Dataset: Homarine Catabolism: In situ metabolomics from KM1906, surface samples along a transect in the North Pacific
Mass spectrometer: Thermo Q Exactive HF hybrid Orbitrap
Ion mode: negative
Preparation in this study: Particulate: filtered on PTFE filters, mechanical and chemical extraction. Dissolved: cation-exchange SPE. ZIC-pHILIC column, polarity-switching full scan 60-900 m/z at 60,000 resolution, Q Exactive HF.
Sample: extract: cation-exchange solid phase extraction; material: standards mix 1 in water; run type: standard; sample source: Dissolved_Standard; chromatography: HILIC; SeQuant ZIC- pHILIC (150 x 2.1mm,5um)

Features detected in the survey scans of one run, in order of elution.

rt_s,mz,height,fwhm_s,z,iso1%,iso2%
533,217.144,6.6e4,14,-,-,-
534,228.932,6.2e4,8,-,-,-
535,173.081,3.7e5,123,-,-,-
535,391.154,6.9e4,5,-,-,-
536,308.013,5.6e4,14,-,-,-
537,212.017,1.1e5,24,-,-,-
537,88.003,7.0e4,15,-,-,-
537,186.078,5.7e4,8,-,-,-
538,107.043,9.4e4,23,-,-,-
538,185.081,6.1e4,6,-,-,-
538,143.915,5.2e4,5,-,-,-
538,215.092,6.7e4,42,-,-,-
538,135.035,5.9e4,22,-,-,-
538,231.160,5.4e4,18,-,-,-
539,131.035,1.4e5,6,-,-,-
539,120.056,1.3e5,10,-,-,-
539,215.165,1.2e5,87,-,-,-
539,118.040,1.1e5,6,-,-,-
539,227.042,8.8e4,19,-,-,-
539,194.939,6.2e4,11,-,-,-
539,242.104,5.5e4,8,-,-,-
540,78.966,6.8e4,8,-,-,-
540,130.991,5.2e4,11,-,-,-
541,159.066,2.3e5,42,-,-,-
541,243.197,1.1e5,87,-,-,-
541,203.128,9.5e4,15,-,-,-
542,148.051,1.2e5,26,-,-,-
542,227.129,5.6e4,8,-,-,-
544,249.083,1.3e5,22,-,-,-
544,193.116,1.0e5,19,-,-,-
544,100.932,8.3e4,13,-,-,-
544,185.118,6.8e4,10,-,-,-
544,135.044,6.4e4,15,-,-,-
544,113.060,6.3e4,12,-,-,-
545,189.113,1.1e5,30,-,-,-
545,151.039,6.4e4,28,-,-,-
545,159.011,5.5e4,8,-,-,-
546,107.035,3.9e5,4,-,-,-
546,132.056,3.0e5,4,-,-,-
546,91.029,2.4e5,5,-,-,-
